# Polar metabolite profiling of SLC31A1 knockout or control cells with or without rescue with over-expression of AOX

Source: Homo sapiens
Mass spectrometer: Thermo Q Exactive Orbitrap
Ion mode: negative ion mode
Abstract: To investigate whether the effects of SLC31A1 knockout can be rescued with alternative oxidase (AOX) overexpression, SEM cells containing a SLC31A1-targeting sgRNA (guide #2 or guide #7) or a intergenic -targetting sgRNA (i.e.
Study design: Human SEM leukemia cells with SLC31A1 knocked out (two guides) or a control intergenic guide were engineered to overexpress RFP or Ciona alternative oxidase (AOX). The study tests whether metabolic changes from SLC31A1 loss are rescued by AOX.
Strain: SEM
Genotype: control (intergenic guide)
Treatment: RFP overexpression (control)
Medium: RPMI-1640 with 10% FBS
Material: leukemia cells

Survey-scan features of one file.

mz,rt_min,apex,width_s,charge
110.991,6.15,5.0e6,7,-
139.989,6.15,3.6e6,7,-
257.970,6.17,2.2e6,7,-
139.989,6.24,3.8e6,7,-
110.991,6.32,5.8e6,10,-
139.989,6.37,3.6e6,6,-
140.982,6.37,2.9e6,25,-
110.991,6.39,4.7e6,14,-
257.996,6.39,3.1e6,12,-
151.981,6.39,2.5e6,45,-
153.992,6.39,2.0e6,16,-
394.753,6.39,1.7e6,3,-
362.994,6.77,6.5e6,26,1
75.009,6.80,1.7e6,9,-
758.971,6.82,2.3e6,18,-
173.009,6.90,7.5e6,36,-
364.992,6.92,6.2e7,12,1
333.047,6.92,1.6e6,9,1
119.035,6.92,2.3e7,6,1
128.035,6.92,1.8e7,13,1
146.046,6.92,1.7e6,13,-
335.063,6.92,1.6e6,16,-
75.009,6.95,1.9e7,7,-
89.024,6.95,1.1e7,9,-
319.048,6.95,2.1e6,8,1
101.024,6.95,1.6e6,16,-
233.031,6.97,2.3e6,36,1
191.020,7.00,2.5e7,18,1
129.019,7.00,1.6e7,21,-
383.047,7.00,6.1e6,13,-
391.033,7.00,5.3e6,9,1
115.004,7.00,5.2e6,13,-
333.019,7.00,2.7e6,13,1
99.009,7.02,2.3e6,12,-
75.009,7.07,1.7e7,13,-
114.056,7.07,3.9e6,18,-
274.000,7.07,3.2e6,12,-
105.019,7.09,8.0e6,4,-
99.009,7.09,2.1e6,7,-
303.036,7.09,1.7e6,39,-
461.075,7.14,1.7e6,16,1
394.966,7.14,6.6e7,3,1
261.062,7.14,3.8e7,21,1
257.982,7.14,1.9e7,3,1
306.986,7.14,1.1e7,3,1
181.992,7.14,3.7e6,145,1
138.986,7.14,2.5e6,6,-
229.987,7.14,1.9e6,3,-
305.033,7.14,1.8e6,13,1
171.030,7.17,8.6e6,21,1
367.007,7.19,2.9e6,54,-
105.019,7.22,3.2e7,6,-
94.981,7.22,2.7e6,7,-
293.052,7.24,1.7e6,39,-
111.009,7.24,1.6e6,48,-
219.032,7.27,4.2e6,15,-
190.094,7.29,1.7e6,15,-
147.030,7.34,2.5e6,95,1
257.031,7.34,1.9e6,16,1
130.015,7.39,1.9e6,11,-
94.981,7.42,4.2e6,12,-
323.063,7.52,3.8e6,25,-
103.004,7.54,2.9e6,6,-
130.015,7.57,3.2e6,11,-
190.036,7.65,3.9e6,36,1
130.015,7.65,3.8e6,12,-
131.035,7.70,3.2e6,12,-
88.004,7.70,2.6e6,23,-
103.004,7.72,1.8e7,6,-
363.038,7.72,1.7e6,15,1
277.038,7.72,1.7e6,15,1
173.009,7.77,7.0e6,36,1
367.070,7.80,2.3e6,8,-
355.052,7.80,1.8e6,26,-
96.970,7.82,3.7e6,8,-
335.043,7.84,3.6e7,11,1
334.047,7.84,9.1e6,11,-
369.014,7.84,1.8e6,9,1
195.051,7.85,1.2e7,14,-
349.040,7.85,2.2e6,13,1
163.025,7.87,2.7e8,14,1
103.004,7.87,7.6e7,9,1
327.057,7.87,1.1e7,11,-
101.024,7.87,1.8e6,20,-
337.059,7.89,5.9e6,8,1
163.018,7.90,1.9e6,9,-
329.073,7.90,1.6e6,8,-
165.041,7.92,8.6e7,10,1
307.048,7.92,2.8e7,9,1
309.064,7.92,9.0e6,7,1
306.052,7.92,7.2e6,9,-
339.075,7.92,1.8e6,8,1
341.019,7.92,1.5e6,7,1
279.053,7.94,4.1e7,9,1
308.067,7.94,1.8e6,9,-
135.030,7.95,5.8e8,10,1
75.009,7.95,5.6e6,10,-
117.019,7.95,2.6e6,12,-
299.062,7.95,2.2e6,6,-
177.041,7.95,2.1e6,13,-
271.067,7.95,1.7e6,7,-
278.057,7.97,1.1e7,9,-
137.034,7.97,6.4e6,10,-
115.004,7.97,3.6e6,4,-
226.997,7.97,3.6e6,27,-
245.043,7.97,2.5e6,10,-
87.009,8.00,4.1e6,7,-
71.014,8.00,2.5e6,9,-
99.009,8.00,1.6e6,17,-
309.047,8.02,1.2e7,17,1
281.052,8.02,9.7e6,9,1
96.970,8.05,7.0e6,23,-
208.986,8.05,1.9e6,44,-
145.014,8.07,9.1e8,12,1
115.004,8.07,2.4e7,14,1
191.020,8.07,1.8e7,14,1
129.019,8.07,1.3e7,17,1
142.999,8.07,4.9e6,24,-
363.038,8.07,3.9e6,11,1
144.007,8.07,2.3e6,15,-
383.047,8.07,2.0e6,6,-
289.038,8.07,1.8e6,15,-
291.036,8.10,1.1e7,11,1
136.033,8.10,8.5e6,15,-
180.991,8.10,8.4e6,12,-
337.042,8.10,5.0e6,11,-
182.988,8.10,3.2e6,12,-
99.009,8.10,2.9e6,8,-
98.967,8.10,2.8e6,45,-
179.056,8.10,2.1e6,15,-
145.060,8.12,2.5e6,12,-
161.009,8.20,2.1e6,41,-
103.004,8.25,1.3e7,12,-
145.021,8.25,2.2e6,18,-
231.051,8.30,4.0e6,12,-
142.999,8.30,2.5e6,21,-
75.009,8.30,2.0e6,20,-
96.970,8.33,4.9e6,14,-
94.981,8.33,3.4e6,15,-
391.089,8.40,2.1e6,15,1
309.064,8.40,7.1e6,11,1
337.059,8.40,3.0e6,17,1
99.009,8.40,1.9e6,14,-
308.068,8.40,1.7e6,13,-
130.051,8.48,1.6e6,6,-
165.041,8.50,1.7e8,15,1
311.062,8.52,3.2e6,13,1
335.063,8.52,2.9e6,13,-
96.970,8.53,3.7e6,7,-
335.043,8.53,2.4e6,3,-
167.045,8.53,1.8e6,15,-
339.075,8.57,1.5e7,12,-
338.078,8.57,3.4e6,12,-
101.024,8.58,2.2e6,12,-
365.054,8.58,1.9e6,15,1
265.057,8.60,3.7e6,17,-
94.981,8.63,4.5e6,10,-
245.031,8.68,2.9e6,17,-
341.073,8.68,2.3e6,9,-
349.059,8.69,3.9e6,6,1
177.029,8.72,2.0e7,6,-
339.058,8.72,2.9e6,25,-
175.016,8.75,1.2e7,12,-
124.007,8.77,1.3e7,13,-
175.013,8.77,6.1e6,12,-
300.040,8.77,4.1e6,13,1
175.038,8.77,4.0e6,4,-
175.008,8.80,2.3e6,9,-
359.043,8.82,1.4e7,31,-
175.017,8.82,1.6e7,15,-
174.962,8.82,8.2e6,19,-
175.010,8.82,2.7e6,10,-
175.000,8.82,2.0e6,9,-
353.062,8.85,2.0e6,20,-
175.025,8.87,2.7e9,24,1
115.004,8.87,5.9e7,24,-
87.009,8.87,1.8e7,16,-
351.058,8.89,6.1e7,22,1
346.057,8.89,4.2e6,13,-
522.088,8.89,3.8e6,11,-
174.017,8.90,4.9e6,27,-
113.024,8.90,4.9e6,27,-
99.009,8.90,3.7e6,49,-
86.001,8.90,2.6e6,12,-
116.007,8.90,2.5e6,22,-
175.086,8.92,8.1e6,9,-
71.014,8.92,3.1e6,4,-
175.033,8.95,1.9e7,22,-
175.031,8.95,1.6e7,21,-
127.004,8.95,8.6e6,28,1
373.040,8.95,4.2e6,30,-
175.040,8.95,3.1e6,16,-
360.047,8.95,2.3e6,29,-
145.062,8.97,5.3e6,15,-
112.988,8.97,3.0e6,19,-
175.017,9.00,1.5e7,15,1
409.100,9.00,4.4e6,37,-
331.072,9.00,4.1e6,65,-
358.047,9.00,3.6e6,31,-
142.999,9.00,3.4e6,36,-
85.030,9.00,1.9e6,33,-
111.009,9.02,4.3e6,40,-
174.965,9.07,4.1e6,9,-
391.089,9.07,2.5e6,26,-
195.051,9.07,2.2e6,12,-
406.009,9.09,2.9e6,9,-
131.046,9.09,2.1e6,10,-
182.010,9.09,1.9e6,10,-
145.014,9.12,1.0e7,64,-
112.988,9.12,2.6e6,4,-
247.046,9.16,2.2e6,25,-
305.052,9.17,2.7e6,28,-
375.038,9.17,1.9e6,28,-
277.057,9.19,9.2e6,38,1
367.053,9.19,8.4e6,60,-
323.063,9.19,2.7e6,34,-
277.944,9.19,2.7e6,9,1
321.047,9.19,1.8e6,23,1
94.981,9.22,5.1e6,65,-
138.020,9.24,4.0e6,6,-
174.963,9.24,1.9e6,10,-
128.035,9.27,2.5e6,16,-
335.063,9.37,2.5e6,12,-
146.046,9.39,6.8e7,12,-
128.035,9.39,1.0e7,13,-
138.020,9.39,4.0e6,156,-
435.079,9.44,8.5e6,13,1
147.049,9.44,3.7e6,15,-
174.041,9.47,4.3e6,10,-
244.059,9.54,3.1e6,12,1
96.970,9.56,5.8e6,6,-
182.059,9.56,4.8e6,13,-
132.030,9.56,2.5e6,12,1
75.009,9.59,1.3e7,9,1
101.024,9.59,2.1e6,6,-
503.055,9.61,1.8e7,10,1
304.061,9.61,8.1e6,13,1
506.059,9.61,2.1e6,11,1
385.063,9.63,3.0e6,45,1
123.999,9.64,1.7e6,30,-
87.009,9.66,1.1e7,9,-
85.030,9.66,2.2e6,9,-
171.007,9.71,2.5e6,12,-
117.019,9.74,1.8e6,16,-
83.014,9.79,2.4e6,10,-
101.024,9.81,5.5e6,13,-
117.019,9.81,3.1e6,4,-
410.047,9.81,1.8e6,16,1
339.058,9.81,1.7e6,16,-
94.981,9.84,5.5e6,7,-
89.024,9.84,2.4e6,22,-
210.034,9.84,1.9e6,19,-
191.020,9.86,8.7e7,19,1
147.030,9.86,7.6e7,21,1
129.019,9.86,6.3e7,21,1
209.031,9.86,3.1e7,19,-
87.009,9.86,2.6e7,16,-
426.023,9.86,2.3e7,13,1
111.009,9.86,1.7e7,28,1
401.058,9.86,1.6e7,16,1
419.069,9.86,1.4e7,14,1
383.047,9.86,9.5e6,16,1
99.009,9.86,8.2e6,24,1
165.041,9.86,7.8e6,24,-
85.030,9.86,4.8e6,21,-
71.014,9.86,1.8e6,15,-
409.044,9.91,1.4e7,16,-
427.054,9.91,1.1e7,16,-
391.033,9.91,5.2e6,16,1
408.048,9.91,3.4e6,15,-
245.972,9.91,1.7e6,12,-
606.076,9.93,4.0e6,13,1
75.009,9.98,1.1e7,6,-
425.039,10.03,4.9e6,13,1
407.028,10.03,3.9e6,13,1
341.073,10.03,3.3e6,27,-
163.025,10.06,2.5e7,18,1
207.015,10.06,2.3e7,17,1
423.023,10.08,5.1e6,13,-
415.037,10.08,3.7e6,12,1
94.981,10.18,4.8e6,14,-
123.999,10.21,1.6e6,8,-
105.019,10.23,1.2e7,17,-
135.030,10.23,3.6e6,15,-
75.009,10.29,6.3e6,18,-
96.970,10.29,2.4e6,8,-
177.004,10.29,2.3e6,18,1
395.028,10.36,2.4e6,13,1
170.994,10.36,2.1e6,14,1
123.999,10.36,1.9e6,11,-
363.002,10.36,1.8e6,12,1
377.018,10.36,1.6e6,14,1
115.004,10.41,2.0e6,9,-
133.014,10.44,1.6e7,11,1
321.047,10.46,1.8e6,12,1
179.056,10.49,1.2e7,14,1
94.981,10.49,4.6e6,12,-
393.013,10.56,3.0e6,23,1
75.009,10.62,3.7e6,8,-
135.025,10.62,1.6e6,18,-
135.030,10.64,2.3e8,18,1
207.015,10.64,4.8e7,17,1
123.999,10.64,2.0e6,14,-
217.036,10.64,1.6e6,12,-
437.019,10.66,1.9e6,20,-
423.023,10.67,7.4e7,15,1
422.027,10.67,1.8e7,15,-
415.037,10.67,2.7e6,14,-
105.019,10.72,4.7e6,8,1
379.033,10.74,4.2e6,23,1
565.050,10.77,2.6e6,11,-
363.038,10.77,2.3e6,21,1
402.996,10.84,6.2e6,13,-
94.981,10.84,4.2e6,14,-
105.019,10.87,5.1e6,11,-
341.073,11.09,2.2e6,14,1
335.007,11.10,4.8e6,11,1
118.999,11.13,1.7e7,14,1
402.012,11.20,1.6e6,15,1
335.043,11.25,1.1e7,11,1
267.036,11.30,4.8e6,12,-
94.981,11.30,4.5e6,12,-
334.047,11.30,3.0e6,14,-
425.039,11.30,2.7e6,11,-
279.036,11.30,1.8e6,12,1
88.988,11.33,4.5e6,5,-
427.054,11.40,2.8e6,12,1
165.041,11.41,3.3e7,17,1
209.031,11.41,1.6e7,17,-
307.012,11.45,4.2e6,10,1
88.988,11.46,5.8e7,9,-
220.940,11.46,3.7e6,11,1
118.999,11.46,3.2e6,6,-
111.009,11.46,1.6e6,12,-
94.981,11.48,3.4e6,9,-
94.981,11.71,4.0e6,11,-
442.018,11.81,2.3e6,16,1
123.999,11.87,1.5e7,17,-
191.020,11.87,1.0e7,17,1
111.009,11.87,2.2e6,24,-
153.997,11.89,1.1e8,17,1
198.990,11.89,1.5e7,17,1
199.983,11.89,8.7e6,17,1
122.991,11.89,2.1e6,15,-
108.004,11.89,1.8e6,9,-
197.987,11.92,2.0e8,17,-
106.996,11.92,8.5e6,14,-
152.989,11.92,4.7e6,17,-
333.047,11.97,1.6e6,26,-
381.049,12.15,1.2e7,14,1
94.981,12.15,4.5e6,21,-
380.053,12.15,2.8e6,15,-
337.042,12.15,2.4e6,12,1
173.009,12.15,2.0e6,14,1
129.019,12.17,3.7e6,58,-
138.020,12.17,2.6e6,233,-
111.009,12.17,1.9e6,60,1
169.992,12.17,1.6e6,175,-
363.038,12.22,2.7e6,20,1
319.031,12.22,1.7e6,14,1
116.983,12.50,4.5e6,20,1
337.042,12.53,4.8e6,14,1
347.026,12.74,9.5e6,14,1
189.004,12.76,4.1e6,14,1
337.042,13.02,3.7e6,14,-
94.981,13.07,4.1e6,12,-
127.004,13.10,4.3e6,23,1
145.014,13.15,2.0e6,209,-
135.030,13.15,1.9e6,167,-
94.981,13.25,4.0e6,9,-
320.063,13.35,4.8e6,11,1
302.052,13.35,2.4e6,11,1
94.981,13.38,3.8e6,5,-
94.981,13.69,3.6e6,9,-
347.026,13.71,3.4e6,18,1
94.981,14.00,3.6e6,17,-
173.105,14.13,2.3e6,23,-
94.981,14.28,3.5e6,8,-
410.961,14.72,6.0e6,19,1
94.981,15.16,3.4e6,14,-
94.981,15.37,3.5e6,20,-
94.981,15.68,3.4e6,8,-
94.981,16.09,3.4e6,17,-
94.981,16.51,3.2e6,6,-
94.981,16.89,3.2e6,6,-
94.981,17.05,3.2e6,14,-
94.981,17.41,3.0e6,9,-
94.981,17.62,3.6e6,12,-
80.012,17.64,1.8e6,8,-
122.968,17.67,2.0e7,7,-
269.959,17.84,3.5e6,29,-
162.960,17.86,8.8e7,32,-
122.968,17.86,3.4e7,32,-
188.940,17.86,3.4e7,32,1
166.958,17.86,1.4e7,35,-
100.986,17.86,1.2e7,40,-
80.012,17.86,2.8e6,12,-
376.907,17.86,2.6e6,24,1
202.953,17.86,2.6e6,29,-
314.900,17.86,2.3e6,23,-
